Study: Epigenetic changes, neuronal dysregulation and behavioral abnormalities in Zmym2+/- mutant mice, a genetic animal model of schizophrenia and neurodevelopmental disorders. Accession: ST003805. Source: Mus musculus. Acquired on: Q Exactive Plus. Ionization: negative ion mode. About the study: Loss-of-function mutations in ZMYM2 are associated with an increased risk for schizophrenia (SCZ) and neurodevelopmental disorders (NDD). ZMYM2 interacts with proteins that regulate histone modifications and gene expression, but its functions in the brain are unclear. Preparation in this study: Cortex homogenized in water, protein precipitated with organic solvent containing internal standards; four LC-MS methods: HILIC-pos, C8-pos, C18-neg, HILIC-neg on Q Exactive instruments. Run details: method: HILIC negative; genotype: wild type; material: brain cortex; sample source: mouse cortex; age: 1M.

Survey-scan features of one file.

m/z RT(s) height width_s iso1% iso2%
174.041 394 3.6e8 8 7 1
88.040 394 5.3e7 4 - -
114.020 394 3.2e7 8 4 -
112.040 394 8.6e6 2 6 -
71.014 394 3.0e6 2 - -
132.030 394 2.9e6 4 6 -
131.054 394 5.0e6 7 12 -
130.051 395 9.4e7 8 0 -
88.040 395 5.1e7 1 0 -
156.030 395 1.9e7 5 - -
176.045 395 3.1e6 1 - -
147.030 397 2.2e6 1 - -
129.019 397 2.0e6 2 - -
88.040 397 2.6e7 1 - -
147.030 398 8.0e6 2 6 -
129.019 399 7.8e6 4 5 1
133.014 400 3.1e7 2 - -
147.030 400 9.1e6 2 - -
154.948 400 6.0e6 14 - -
89.024 400 2.8e6 3 - -
71.014 400 2.7e6 3 - -
117.019 401 3.7e6 3 5 -
73.030 401 2.1e6 4 - -
133.014 401 4.9e7 1 - -
71.014 402 3.9e6 2 - -
117.019 402 3.9e6 2 - -
135.030 403 3.3e6 7 5 -
116.007 403 1.9e6 1 - -
71.014 403 4.8e6 2 - -
72.993 403 2.1e6 3 - -
133.014 404 9.6e7 3 - -
71.014 404 5.9e6 1 4 -
116.007 405 2.5e6 2 - -
72.993 405 2.8e6 2 - -
133.014 406 1.1e8 2 5 1
115.004 406 6.4e7 8 4 1
89.024 406 6.6e6 2 3 1
71.014 406 7.3e6 5 - -
72.993 406 2.8e6 3 3 -
89.024 408 4.9e6 2 - -
156.991 409 2.6e6 9 - -
156.991 416 3.1e6 8 - -
154.948 416 6.1e6 4 0 -
154.948 418 6.0e6 1 - -
156.991 418 3.1e6 1 - -
175.043 420 3.3e6 77 - -
154.948 420 6.3e6 3 - -
156.991 421 3.4e6 3 - -
156.991 426 3.2e6 8 - -
154.948 428 6.3e6 11 - -
96.970 429 2.2e6 6 - -
96.960 430 1.8e6 2 - -
78.959 432 4.9e6 5 - -
156.991 432 2.7e6 2 - -
96.960 433 3.2e6 4 - -
78.959 433 5.8e6 3 - -
110.985 434 2.2e6 7 1 1
78.959 434 5.8e6 1 - -
259.023 435 5.0e6 12 - -
154.948 436 6.1e6 5 - -
156.991 438 3.2e6 8 - -
154.948 441 6.9e6 6 - -
154.948 443 6.8e6 2 - -
156.991 445 2.9e6 1 - -
154.948 445 7.1e6 2 - -
154.948 447 7.1e6 1 - -
156.991 447 2.9e6 1 - -
121.030 448 2.8e6 7 7 -
154.948 456 7.7e6 8 - -
154.948 456 7.4e6 2 - -
156.991 456 2.2e6 2 - -
154.948 461 8.2e6 4 - -
156.991 464 2.1e6 4 - -
154.948 465 8.6e6 2 - -
156.991 467 2.0e6 4 - -
96.970 469 1.9e6 2 - -
96.970 471 4.7e6 2 - -
78.959 472 1.0e7 1 - -
78.959 473 1.2e7 1 - -
96.970 473 8.5e6 2 - -
78.959 474 1.4e7 1 - -
88.988 477 1.8e6 2 - -
78.959 478 2.4e7 1 - -
96.970 478 1.9e7 3 - -
88.988 478 2.2e6 1 - -
78.959 478 2.7e7 1 - -
96.970 479 1.9e7 2 0 1
88.988 479 2.5e6 2 - -
78.959 480 2.9e7 2 - -
176.936 480 3.5e6 8 - -
234.914 480 4.2e6 9 - -
88.988 480 2.6e6 5 - -
174.947 481 7.2e6 14 - -
261.073 483 2.2e6 6 11 2
78.959 485 1.9e7 4 - -
128.036 485 1.9e6 3 - -
128.035 486 2.4e6 1 - -
94.981 487 1.8e6 4 - -
128.035 488 3.3e6 3 - -
78.959 488 1.4e7 4 - -
303.084 488 1.3e7 7 12 -
146.046 488 2.0e6 6 5 -
285.073 489 2.5e7 7 12 -
154.948 491 8.9e6 21 - -
78.959 492 8.6e6 2 - -
154.948 496 1.0e7 3 0 -
78.959 496 6.0e6 5 - -
96.970 496 3.3e6 2 - -
96.970 498 3.1e6 2 1 -
154.948 501 1.1e7 7 - -
78.959 506 2.9e6 4 - -
154.948 506 1.2e7 2 - -
78.959 510 2.3e6 3 - -
78.959 512 1.9e6 2 - -
78.959 513 1.8e6 2 - -
154.948 515 1.2e7 2 - -
87.009 522 3.3e6 1 - -
87.009 523 4.8e6 1 - -
111.009 524 3.6e7 3 - -
87.009 524 7.5e6 2 - -
191.020 525 7.5e7 6 7 1
111.009 525 3.9e7 2 5 1
85.030 525 4.4e6 3 4 1
173.009 525 3.3e6 7 - -
129.019 526 4.9e6 6 - -
87.009 526 7.5e6 1 4 -
87.009 527 6.6e6 2 - -
154.948 528 1.3e7 14 - -
154.948 530 1.4e7 2 - -
154.948 536 1.4e7 4 0 -
154.948 539 1.5e7 4 - -
196.976 539 6.8e6 5 4 5
152.987 539 2.5e6 5 4 5
154.948 542 1.4e7 2 - -
76.970 544 1.9e6 2 - -
154.948 546 1.5e7 4 - -
154.948 549 1.6e7 3 0 -
76.970 551 1.8e6 3 - -
154.948 555 1.5e7 4 0 -
154.948 556 1.6e7 2 - -
154.948 562 1.7e7 4 - -
155.947 562 1.8e6 3 - -
154.948 565 1.7e7 1 - -
154.948 565 1.6e7 1 0 -
154.948 568 1.6e7 3 0 -
154.948 571 1.8e7 2 0 -
154.948 573 1.8e7 6 0 7
155.947 573 1.8e6 2 - -
94.981 574 1.8e6 4 - -
155.947 576 1.8e6 3 - -
155.947 581 1.8e6 6 - -
154.948 582 1.8e7 6 0 -
94.981 582 1.8e6 2 - -
76.970 582 1.8e6 4 - -
155.947 583 1.8e6 2 - -
154.948 584 1.8e7 1 0 -
94.981 585 1.8e6 3 - -
155.947 586 1.8e6 3 - -
240.052 587 1.8e6 5 11 -
302.052 587 2.3e6 5 12 2
338.989 588 3.0e6 6 - -
94.981 588 1.8e6 2 - -
154.948 593 1.8e7 2 0 -
154.948 594 1.9e7 5 - -
155.947 594 1.9e6 4 - -
94.981 596 1.8e6 1 - -
155.947 601 1.9e6 6 - -
154.948 603 2.1e7 5 - -
155.947 603 2.1e6 2 - -
94.981 604 1.8e6 2 - -
154.948 605 2.1e7 3 - -
155.947 606 2.0e6 4 - -
154.948 613 2.0e7 2 - -
155.947 613 2.0e6 8 - -
154.948 614 2.0e7 3 - -
94.981 617 1.9e6 3 - -
154.948 617 2.0e7 3 0 -
94.981 618 1.8e6 2 - -
154.948 622 2.1e7 5 0 -
155.947 622 2.2e6 6 - -
155.947 623 2.1e6 2 - -
94.981 623 1.8e6 2 - -
154.948 627 2.2e7 6 - -
155.947 628 2.2e6 6 - -
154.948 631 2.1e7 3 - -
154.948 634 2.1e7 2 - -
155.947 634 2.2e6 5 - -
154.948 636 2.2e7 2 0 7
155.947 637 2.2e6 4 - -
154.948 639 2.1e7 3 0 -
155.947 640 2.1e6 1 - -
94.981 640 1.8e6 3 - -
94.981 643 1.9e6 3 - -
154.948 644 2.3e7 3 0 7
155.947 644 2.3e6 8 - -
76.970 650 1.9e6 2 - -
154.948 650 2.1e7 2 0 -
154.948 651 2.2e7 1 - -
155.947 651 2.2e6 7 - -
76.970 652 1.8e6 2 - -
154.948 654 2.2e7 3 0 -
154.948 658 2.4e7 7 - -
154.948 664 2.2e7 2 - -
155.947 664 2.3e6 9 - -
154.948 665 2.2e7 1 0 -
154.948 667 2.2e7 2 - -
155.947 668 2.4e6 18 - -
94.981 670 1.8e6 1 - -
154.948 675 2.3e7 4 - -
94.981 681 1.8e6 3 - -
154.948 682 2.3e7 2 - -
94.981 684 1.8e6 3 - -
154.948 688 2.3e7 1 0 -
155.947 689 2.4e6 6 - -
155.947 692 2.4e6 3 - -
154.948 696 2.3e7 3 - -
155.947 699 2.6e6 11 - -
154.948 703 2.3e7 1 - -
154.948 707 2.3e7 2 - -
155.947 708 2.4e6 4 - -
155.947 710 2.3e6 2 1 -
154.948 710 2.5e7 7 - -
155.947 717 2.3e6 5 - -
154.948 718 2.4e7 3 0 -
154.948 721 2.4e7 5 - -
94.981 725 1.8e6 5 - -
154.948 727 2.2e7 3 - -
155.947 727 2.3e6 4 - -
154.948 730 2.3e7 5 - -
154.948 733 2.2e7 1 - -
154.948 735 2.4e7 3 - -
370.869 737 2.7e6 185 28 -
154.948 739 2.4e7 3 0 7
155.947 739 2.5e6 12 - -
154.948 740 2.1e7 1 - -
155.947 743 2.4e6 3 - -
154.948 743 2.3e7 3 0 -
155.947 744 2.4e6 6 - -
154.948 746 2.4e7 2 0 7
154.948 748 2.3e7 3 - -
154.948 752 2.3e7 3 0 -
155.947 754 2.4e6 4 - -
154.948 755 2.5e7 4 0 6
155.947 758 2.4e6 4 - -
154.948 762 2.3e7 1 0 -
154.948 764 2.3e7 3 - -
155.947 764 2.4e6 4 - -
94.981 766 1.8e6 1 - -
76.970 768 1.9e6 5 - -
94.981 768 1.9e6 3 - -
154.948 771 2.3e7 3 - -
155.947 773 2.4e6 2 - -
154.948 777 2.5e7 9 - -
155.947 777 2.4e6 4 - -
154.948 783 2.4e7 5 - -
155.947 783 2.5e6 10 - -
155.947 789 2.5e6 3 - -
154.948 789 2.4e7 3 - -
155.947 793 2.4e6 2 - -
154.948 793 2.4e7 3 - -
293.891 793 1.9e6 211 - -
155.947 794 2.4e6 1 - -
154.948 796 2.3e7 2 - -
154.948 797 2.5e7 1 - -
155.947 797 2.5e6 4 - -
155.947 799 2.4e6 1 - -
154.948 799 2.3e7 4 - -
154.948 802 2.3e7 1 - -
155.947 804 2.5e6 5 - -
154.948 804 2.5e7 2 - -
172.958 806 3.2e7 282 - -
154.948 806 2.5e7 2 - -
232.925 806 1.5e7 255 - -
292.892 806 9.8e6 214 - -
233.924 806 2.3e6 245 - -
155.947 811 2.3e6 2 - -
154.948 815 2.4e7 4 0 -
155.947 815 2.5e6 5 - -
154.948 819 2.5e7 7 - -
155.947 822 2.5e6 8 - -
154.948 826 2.2e7 2 - -
155.947 826 2.4e6 2 - -
154.948 828 2.6e7 3 0 -
94.981 829 2.2e6 3 - -
154.948 830 2.7e7 2 - -
94.981 830 2.1e6 2 - -
76.970 830 2.0e6 3 - -
154.948 831 2.8e7 3 - -
155.947 831 2.8e6 7 - -
94.981 833 2.2e6 2 - -
76.970 833 2.2e6 2 - -
94.981 834 2.5e6 2 - -
154.948 834 2.8e7 3 - -
156.944 834 1.9e6 12 - -
76.970 836 2.7e6 3 - -
172.958 836 3.5e7 78 - -
173.958 836 3.4e6 336 - -
155.947 836 2.9e6 4 - -
174.955 836 2.4e6 332 - -
156.944 836 1.9e6 3 - -
76.970 837 3.3e6 1 - -
94.981 837 3.0e6 3 - -
155.947 839 2.8e6 2 - -
154.948 839 2.7e7 2 - -
94.981 839 2.9e6 3 - -
155.947 840 2.7e6 2 - -
76.970 844 3.0e6 6 - -
94.981 844 2.6e6 1 - -
155.947 845 2.6e6 2 - -
154.948 845 2.6e7 5 - -
94.981 846 2.7e6 1 - -
155.947 846 2.6e6 2 - -
154.948 846 2.5e7 2 - -
76.970 847 3.0e6 2 - -
94.981 847 2.9e6 1 - -
155.947 849 2.6e6 3 - -
94.981 850 2.6e6 3 - -
154.948 851 2.4e7 1 - -
94.981 851 2.7e6 1 - -
154.948 852 2.4e7 1 - -
94.981 854 3.1e6 2 - -
76.970 854 3.5e6 4 - -
154.948 854 2.4e7 2 - -
94.981 855 3.0e6 2 - -
94.981 858 3.2e6 1 - -
94.981 859 3.1e6 1 - -
94.981 860 3.2e6 2 - -
154.948 861 2.4e7 6 - -
76.970 862 3.9e6 3 - -
94.981 862 3.4e6 3 - -
154.948 862 2.4e7 3 - -
76.970 864 3.9e6 2 - -
94.981 864 3.2e6 2 - -
255.233 864 2.5e6 11 17 -
155.947 864 2.3e6 2 - -
94.981 866 3.3e6 2 - -
154.948 868 2.4e7 4 - -
122.976 868 2.5e6 17 - -
155.947 868 2.4e6 3 - -
154.948 869 2.3e7 5 0 7
283.265 869 2.2e6 8 19 -
94.981 871 3.4e6 5 - -
155.947 872 2.3e6 3 - -
76.970 872 4.4e6 4 - -
154.948 874 2.1e7 1 - -
155.947 874 2.2e6 2 - -
76.970 875 4.1e6 3 - -
94.981 876 3.2e6 3 - -
155.947 876 2.1e6 2 - -
154.948 877 2.2e7 3 0 6
76.970 877 5.0e6 4 - -
94.981 877 3.6e6 2 - -
155.947 878 2.2e6 2 - -
122.976 878 2.1e6 8 - -
94.981 879 3.3e6 1 - -
155.947 880 2.1e6 4 - -
154.948 881 2.1e7 2 - -
94.981 883 3.6e6 6 - -
155.947 883 2.0e6 2 - -
94.980 883 3.2e6 1 - -
76.970 884 5.7e6 3 - -
154.948 885 2.0e7 2 - -
155.947 887 2.1e6 3 - -
154.948 887 2.0e7 2 - -
76.970 888 5.3e6 2 - -
94.981 888 3.5e6 3 - -
154.948 889 2.0e7 2 0 -
155.947 889 2.1e6 3 - -
94.981 889 3.5e6 2 - -
154.948 892 1.9e7 2 - -
76.970 892 5.5e6 4 - -
94.981 892 3.5e6 1 - -
122.976 892 1.9e6 12 - -
155.947 893 2.0e6 3 - -
154.948 893 1.9e7 1 - -
94.981 894 3.8e6 3 - -
154.948 895 2.0e7 5 - -
76.970 895 5.9e6 2 - -
155.947 895 2.1e6 7 - -
76.970 897 5.9e6 3 - -
76.970 901 5.8e6 3 - -
94.981 902 3.2e6 5 - -
76.970 903 5.7e6 2 - -
94.981 905 3.2e6 1 - -
76.970 905 5.7e6 2 - -
76.970 905 6.6e6 4 - -
155.947 906 1.8e6 2 - -
154.948 906 1.7e7 3 - -
94.981 908 3.5e6 2 - -
76.970 908 5.5e6 1 - -
154.948 911 1.6e7 5 - -
76.970 911 6.6e6 4 - -
94.981 911 3.5e6 5 - -
76.970 912 6.6e6 4 - -
76.970 916 7.1e6 2 0 -
94.981 916 3.4e6 3 - -
154.948 918 1.4e7 1 - -
76.970 918 6.0e6 1 - -
76.970 918 6.5e6 2 - -
94.981 919 3.2e6 3 - -
